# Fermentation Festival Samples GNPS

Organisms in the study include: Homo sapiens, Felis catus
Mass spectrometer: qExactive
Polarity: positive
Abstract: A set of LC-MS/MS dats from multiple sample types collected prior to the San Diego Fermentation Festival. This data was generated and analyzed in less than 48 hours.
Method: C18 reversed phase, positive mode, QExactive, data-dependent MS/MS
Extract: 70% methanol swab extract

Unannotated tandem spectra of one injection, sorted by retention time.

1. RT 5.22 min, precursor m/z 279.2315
m/z 105.0702   36; 107.0858   70; 109.1015   999; 119.0857   43; 121.1013   97; 123.1169   524; 131.0855   36; 133.1011   59; 135.1168   68; 137.1324   135; 145.1010   36; 147.1167   62; 149.1324   51; 159.1168   39; 161.1324   51; 163.1479   36; 173.1324   63; 187.1479   52; 223.1692   34; 243.2103   39; 261.2209   59; 279.2315   208

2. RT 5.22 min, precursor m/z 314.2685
m/z 105.0699   47; 107.0858   86; 109.1014   999; 119.0856   59; 121.1014   114; 123.1169   538; 131.0859   50; 133.1012   80; 135.1167   93; 137.1326   147; 145.1012   52; 147.1167   76; 149.1321   50; 159.1165   49; 161.1324   77; 165.1274   39; 173.1325   87; 187.1477   64; 209.1540   37; 243.2104   47; 261.2218   52; 279.2315   193

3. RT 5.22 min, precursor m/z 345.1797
m/z 215.0442   101; 233.0548   81; 289.1171   373; 345.1796   999

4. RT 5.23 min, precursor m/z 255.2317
m/z 107.0858   669; 109.1015   527; 111.0808   381; 111.1169   236; 115.0757   101; 121.1014   852; 123.1168   362; 125.0598   121; 125.0960   454; 135.1168   999; 137.1322   187; 139.1117   428; 149.1324   975; 153.1273   310; 163.1480   604; 167.1427   211; 177.1636   241; 181.1585   107; 209.1895   91; 219.2105   631; 237.1854   131; 237.2209   237

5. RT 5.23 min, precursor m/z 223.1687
m/z 105.0339   149; 105.0700   94; 107.0858   440; 109.1014   999; 119.0860   110; 121.1014   503; 123.0805   128; 123.1169   169; 131.0856   239; 135.0807   107; 135.1169   98; 145.1011   280; 149.0234   147; 149.0961   165; 161.1322   124; 163.1480   381; 167.1068   94; 177.1641   92; 187.1479   697; 197.0121   94; 205.1584   441; 223.1688   688

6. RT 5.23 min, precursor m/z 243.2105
m/z 105.0701   62; 107.0858   46; 109.1015   79; 117.0702   40; 119.0856   78; 121.1013   119; 123.1170   27; 131.0856   178; 133.1011   103; 135.1169   89; 145.1010   183; 147.1166   171; 149.1325   58; 159.1168   172; 161.1323   194; 173.1323   224; 175.1478   41; 187.1479   161; 197.0116   26; 201.1636   90; 215.1796   59; 243.2104   999

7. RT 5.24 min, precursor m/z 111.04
m/z 111.0443   337; 111.0806   999; 111.0920   194

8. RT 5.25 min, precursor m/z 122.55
m/z 100.0246   835; 105.0340   999; 108.0807   473

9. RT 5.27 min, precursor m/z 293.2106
m/z 105.0701   323; 107.0495   162; 107.0858   666; 109.0653   142; 109.1016   302; 119.0856   338; 121.1013   282; 125.0962   346; 131.0856   179; 133.1012   417; 135.0804   168; 135.1168   156; 145.1011   198; 147.1166   290; 149.0960   999; 151.1116   333; 159.1168   161; 229.1944   139; 247.2051   289; 257.1896   153; 275.2002   590; 293.2097   605

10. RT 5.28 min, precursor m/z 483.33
m/z 105.0338   26; 107.0857   56; 109.0651   462; 109.1014   76; 125.0962   98; 133.1014   46; 139.1115   25; 151.1117   29; 153.0909   24; 189.1123   61; 275.2005   31; 277.2159   54; 321.2419   79; 333.2439   26; 383.2939   152; 401.3051   578; 401.3570   28; 411.2892   226; 419.3148   402; 429.2997   999; 447.3095   530; 465.3206   85

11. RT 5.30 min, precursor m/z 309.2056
m/z 107.0858   311; 109.1013   309; 111.0803   110; 125.0961   166; 133.1011   117; 135.0804   239; 139.0751   99; 147.1165   121; 151.1121   209; 153.0909   132; 165.0909   747; 165.1273   103; 171.1017   169; 175.1117   117; 177.1272   144; 179.1062   306; 193.1223   999; 245.1897   608; 263.2003   351; 273.1851   103; 291.1953   862; 291.2302   109

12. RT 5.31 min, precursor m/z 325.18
m/z 109.1014   38; 110.9843   32; 121.1011   26; 123.1169   26; 135.1171   25; 138.9790   316; 156.9896   999; 213.0521   194; 289.2513   29; 307.2629   31

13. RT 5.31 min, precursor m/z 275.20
m/z 105.0702   379; 107.0494   53; 107.0859   174; 109.1013   115; 117.0701   71; 119.0856   306; 121.1013   146; 131.0855   160; 133.1012   375; 135.0810   58; 135.1169   53; 145.1011   146; 147.1168   392; 149.0961   111; 159.1168   139; 161.1326   77; 173.1324   64; 183.1162   43; 229.1951   46; 247.2062   52; 257.1894   106; 275.2003   999

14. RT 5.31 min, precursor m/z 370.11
m/z 105.0338   999; 106.0371   26; 130.9789   31; 163.0753   513; 164.0789   23; 182.9737   24; 235.0049   97; 253.0155   132; 317.0099   25; 357.0418   66

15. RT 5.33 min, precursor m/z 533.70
m/z 105.0338   999; 106.0371   66; 163.0752   549; 164.0785   59; 197.0120   92; 215.0225   36; 341.0690   38; 359.0795   26; 362.1268   71; 381.1001   44; 399.1112   48; 503.1371   781; 504.1405   267; 505.1408   21

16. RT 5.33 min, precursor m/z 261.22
m/z 107.0859   237; 109.1016   156; 119.0859   169; 121.1012   292; 131.0854   145; 133.1013   203; 135.1167   233; 145.1008   166; 147.1169   170; 149.0231   573; 149.1325   186; 159.1171   170; 161.1324   196; 163.1479   226; 173.1323   225; 175.1479   77; 177.1639   90; 187.1485   165; 215.1801   135; 238.1392   167; 243.2106   999; 261.2206   743

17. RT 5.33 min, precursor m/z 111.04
m/z 100.0136   999

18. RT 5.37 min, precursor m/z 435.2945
m/z 101.0965   88; 107.0706   185; 111.0443   171; 113.0600   22; 127.0756   20; 129.0550   21; 145.1222   288; 155.0702   999; 157.0859   153; 163.1328   446; 173.0808   180; 217.1069   147; 255.1589   23; 261.1330   71; 317.1959   50

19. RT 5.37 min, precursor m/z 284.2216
m/z 105.0702   82; 107.0858   451; 119.0857   21; 133.1012   65; 189.1637   195; 207.1742   999; 235.1691   62

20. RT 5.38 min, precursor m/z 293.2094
m/z 105.0703   151; 107.0860   181; 109.1015   117; 119.0859   145; 121.1012   145; 123.0806   150; 125.0962   101; 131.0854   89; 133.1010   150; 135.0806   86; 135.1172   80; 141.1272   131; 145.1012   95; 147.1171   108; 149.0958   147; 151.1118   262; 159.1168   105; 163.1115   111; 177.1275   99; 247.2054   498; 275.2005   287; 293.2089   999

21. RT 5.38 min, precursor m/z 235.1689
m/z 105.0339   41; 105.0703   144; 107.0859   999; 119.0858   27; 133.1012   160; 147.1166   22; 161.0961   20; 161.1319   22; 179.1064   62; 180.0907   25; 189.1638   78; 207.1741   34; 217.1593   33; 217.1950   36; 235.1691   230

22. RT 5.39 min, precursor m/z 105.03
m/z 103.0545   75; 105.0339   999

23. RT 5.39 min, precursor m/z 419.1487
m/z 105.0338   199; 149.0597   903; 209.0597   231; 253.0857   999

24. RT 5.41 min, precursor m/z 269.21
m/z 107.0858   393; 109.1015   329; 121.1014   999; 123.1167   276; 125.0961   43; 131.0854   115; 133.1013   116; 135.0806   44; 135.1168   657; 137.1323   68; 139.0754   79; 145.1012   79; 147.1169   75; 149.1322   267; 159.1169   98; 173.1325   72; 205.1949   579; 215.1799   186; 223.2048   79; 233.1888   176; 233.2258   42; 251.2008   99

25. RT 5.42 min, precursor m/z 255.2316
m/z 101.0598   73; 107.0861   615; 109.1017   457; 111.0807   349; 111.1169   287; 121.1013   739; 123.1171   311; 125.0958   390; 135.1169   999; 137.1323   204; 139.1119   419; 149.1326   789; 151.1484   90; 153.1272   351; 163.1482   596; 167.1429   92; 177.1634   200; 195.1177   73; 195.1380   260; 199.1111   432; 219.2107   850; 237.2207   225

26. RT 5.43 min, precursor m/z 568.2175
m/z 105.0338   132; 149.0596   999; 193.0859   133

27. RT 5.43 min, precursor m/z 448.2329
m/z 105.0338   359; 149.0597   791; 163.0753   999

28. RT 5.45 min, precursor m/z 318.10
m/z 160.9906   29; 179.0013   226; 197.0120   999; 215.0225   320; 237.0434   30; 295.0845   34

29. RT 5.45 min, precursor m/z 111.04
m/z 111.0444   441; 111.0806   999; 111.0919   363

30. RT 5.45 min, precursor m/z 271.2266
m/z 105.0703   96; 107.0858   157; 109.1014   627; 111.1172   171; 113.0964   280; 119.0858   168; 121.1010   228; 123.1166   238; 127.1118   999; 133.1012   229; 135.1167   182; 137.0962   117; 137.1327   136; 147.1165   225; 149.1322   56; 155.1428   61; 161.1326   161; 175.1481   58; 207.2110   149; 217.1952   357; 225.2206   105; 235.2051   161

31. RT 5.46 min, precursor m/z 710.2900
m/z 105.0338   49; 163.0750   35; 244.1022   30; 365.1357   503; 366.1391   999; 367.1415   994; 368.1442   507

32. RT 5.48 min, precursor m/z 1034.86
m/z 105.0338   177; 118.0562   34; 150.9954   38; 163.0751   211; 175.1532   43; 223.2514   44; 234.0944   44; 354.4029   40; 387.1512   159; 393.8236   42; 405.1601   68; 433.2380   90; 452.7202   42; 506.1218   43; 571.2390   999; 588.9845   47; 589.2430   41; 592.2425   41; 693.2776   910; 769.2006   48

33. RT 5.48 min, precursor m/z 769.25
m/z 105.0338   128; 163.0752   203; 179.0020   24; 197.0120   134; 215.0226   45; 277.0754   23; 295.0856   39; 305.0692   135; 323.0813   61; 341.0705   26; 381.1002   264; 399.1114   319; 417.1219   21; 427.1060   999; 445.1180   60

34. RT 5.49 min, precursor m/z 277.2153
m/z 105.0702   308; 107.0858   837; 109.1015   239; 119.0857   256; 121.1013   847; 133.1012   289; 135.1168   999; 137.0959   100; 145.1012   116; 147.1165   172; 149.1324   351; 151.1117   297; 159.1170   116; 161.1324   294; 163.1116   116; 179.0014   165; 179.1429   879; 197.0120   756; 215.0225   240; 235.1688   187; 259.2054   112; 277.2158   764

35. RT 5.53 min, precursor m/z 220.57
m/z 105.0338   999; 163.0752   215; 179.0013   61; 197.0120   283; 215.0224   92

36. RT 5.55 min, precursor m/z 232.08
m/z 105.0338   999; 106.0371   25; 163.0751   79; 179.0013   109; 197.0120   573; 215.0224   212

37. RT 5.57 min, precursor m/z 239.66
m/z 105.0338   205; 109.1010   58; 140.0961   21; 151.0886   94; 154.1121   103; 163.0754   28; 165.1040   391; 199.0637   22; 203.1130   24; 203.1794   22; 204.1183   45; 211.1283   26; 217.0739   27; 218.1346   999; 221.1893   23; 225.1445   793

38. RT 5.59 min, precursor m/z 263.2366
m/z 105.0702   172; 107.0857   186; 109.1015   616; 119.0856   228; 121.1014   322; 123.1170   325; 133.1012   331; 135.1168   246; 137.1322   120; 147.1167   296; 149.1324   263; 151.1479   82; 161.1323   292; 163.1478   244; 165.1637   161; 175.1478   227; 179.1790   112; 189.1637   110; 199.0642   103; 217.0747   111; 245.2261   999; 263.2366   945

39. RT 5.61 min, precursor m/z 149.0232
m/z 105.0338   127; 111.0444   13; 121.0286   169; 121.0395   22; 149.0233   999

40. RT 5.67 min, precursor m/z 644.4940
m/z 111.1172   90; 113.1327   33; 117.0912   106; 131.0703   55; 133.0859   999; 160.0455   27; 175.0965   21; 177.1120   211

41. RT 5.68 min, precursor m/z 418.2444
m/z 123.0076   93; 141.0181   418; 159.0287   457; 169.0130   651; 187.0236   999; 197.0079   24; 197.0807   29; 215.0184   339; 225.0755   74; 243.0861   80; 271.0808   53

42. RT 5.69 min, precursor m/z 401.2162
m/z 113.0235   25; 123.0078   242; 141.0182   841; 151.0023   26; 159.0287   696; 169.0130   948; 187.0236   999; 197.0078   32; 197.0805   36; 215.0185   136; 225.0755   45; 243.0864   27

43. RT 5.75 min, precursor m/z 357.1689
m/z 105.0338   583; 105.0701   21; 119.0493   884; 149.0597   30; 163.0752   797; 177.0909   999; 191.1061   34

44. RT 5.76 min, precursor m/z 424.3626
m/z 111.1172   41; 113.1327   28; 117.0910   28; 133.0859   999; 151.0965   69; 169.1947   30; 177.1120   135; 195.1228   60; 239.1486   241; 407.3345   27

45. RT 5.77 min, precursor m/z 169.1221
m/z 105.0702   44; 107.0859   276; 109.0649   24; 109.1013   124; 111.0445   12; 111.0807   20; 113.0599   170; 123.0805   57; 123.1171   96; 125.0600   11; 127.0754   26; 133.1010   64; 141.0547   23; 151.0756   12; 151.1115   134; 151.1479   12; 169.1221   999

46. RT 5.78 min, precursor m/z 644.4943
m/z 111.1172   62; 113.1326   35; 117.0911   127; 131.0702   53; 133.0859   999; 169.1951   40; 175.0964   29; 177.1119   212

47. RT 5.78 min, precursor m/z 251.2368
m/z 107.0858   63; 109.1014   370; 111.1172   24; 121.1013   180; 123.1168   97; 135.1169   110; 141.1274   130; 149.1323   23; 151.1481   98; 153.1274   27; 169.1585   999; 183.1746   41; 233.2262   47; 251.2366   448

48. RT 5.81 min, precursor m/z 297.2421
m/z 107.0858   244; 109.1014   251; 111.0807   57; 121.1013   329; 123.1170   105; 131.0859   66; 135.0802   61; 135.1168   314; 137.1324   64; 141.1273   74; 149.0961   83; 149.1324   82; 153.1273   734; 163.1472   61; 169.1587   214; 181.1582   58; 183.1378   999; 233.2263   136; 243.2109   89; 251.2365   264; 261.2207   135; 279.2313   170

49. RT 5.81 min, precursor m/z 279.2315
m/z 107.0858   546; 109.1014   445; 111.0807   132; 121.1013   552; 123.1169   176; 131.0856   122; 133.1011   107; 135.0805   90; 135.1168   655; 137.1325   99; 147.1168   90; 149.0233   105; 149.0961   140; 149.1322   195; 153.1272   999; 163.1115   94; 183.1377   135; 233.2267   162; 243.2103   109; 251.2365   102; 261.2207   181; 279.2316   242

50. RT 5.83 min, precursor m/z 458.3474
m/z 121.0649   999; 133.0859   845; 135.0806   38; 147.0802   163; 149.0957   32; 160.0451   46; 163.1112   31; 165.0909   835; 177.1119   112; 209.1171   244; 227.1276   59; 247.2053   345; 271.1533   56; 291.2315   322; 315.1797   284

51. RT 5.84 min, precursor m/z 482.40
m/z 111.1171   50; 113.1328   34; 117.0913   32; 125.1325   34; 127.1482   24; 133.0859   999; 177.1120   245; 195.1228   51; 239.1490   52; 283.1748   133; 450.2836   27; 450.7863   40

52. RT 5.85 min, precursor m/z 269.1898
m/z 171.0802   483; 209.1325   31; 213.1272   999; 226.1350   64; 227.1428   831; 269.1895   535

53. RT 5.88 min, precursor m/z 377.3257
m/z 107.0706   109; 111.1171   42; 113.1328   33; 127.1481   26; 133.0859   999; 151.0964   151; 177.1120   111; 195.1227   426; 354.2038   27

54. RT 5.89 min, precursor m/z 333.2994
m/z 107.0706   155; 113.1327   41; 133.0860   594; 149.0595   25; 151.0964   999

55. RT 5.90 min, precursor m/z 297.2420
m/z 107.0858   626; 109.1014   366; 111.0808   84; 121.1013   999; 123.1168   212; 135.0802   78; 135.1167   773; 137.1322   168; 149.0959   86; 149.1325   363; 151.1482   121; 153.1270   76; 163.1479   91; 167.1427   340; 169.1225   146; 173.1325   74; 183.1380   190; 233.2263   624; 243.2107   212; 251.2368   91; 261.2209   200; 279.2315   93

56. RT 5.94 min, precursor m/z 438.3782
m/z 111.1171   38; 113.1325   32; 125.1327   22; 127.1482   22; 133.0859   999; 151.0963   75; 177.1119   146; 195.1224   71; 239.1485   239; 421.3516   27

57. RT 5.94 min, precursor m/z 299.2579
m/z 107.0857   274; 109.1014   999; 111.1170   640; 113.0961   262; 119.0856   216; 121.1013   379; 123.1168   623; 125.1325   225; 133.1012   363; 135.1168   388; 137.1321   358; 147.1169   424; 149.1326   404; 151.1479   321; 161.1318   322; 163.1476   398; 165.1636   225; 175.1478   287; 189.1633   265; 245.2260   370; 253.2522   252; 263.2366   317

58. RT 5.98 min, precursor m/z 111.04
m/z 102.0939   999

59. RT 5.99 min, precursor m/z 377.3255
m/z 107.0704   74; 111.1171   47; 133.0859   999; 151.0966   151; 177.1122   122; 195.1226   437

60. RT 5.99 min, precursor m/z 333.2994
m/z 107.0707   148; 111.1171   28; 133.0860   644; 151.0964   999; 271.7115   22

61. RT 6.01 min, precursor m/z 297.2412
m/z 107.0858   455; 109.1015   373; 121.1013   932; 123.1168   153; 135.1168   732; 137.1325   148; 145.1007   82; 147.1162   82; 149.0961   89; 149.1324   368; 151.1480   123; 163.1481   122; 167.1429   263; 169.1584   84; 177.1640   85; 183.1378   330; 233.2261   484; 243.2107   208; 251.2366   87; 261.2207   109; 279.2317   161; 297.2395   999

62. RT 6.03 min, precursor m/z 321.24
m/z 145.0858   924; 146.0892   653; 202.1514   30; 321.2394   999

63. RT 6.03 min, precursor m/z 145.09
m/z 103.9560   136; 121.9663   999; 122.0194   439
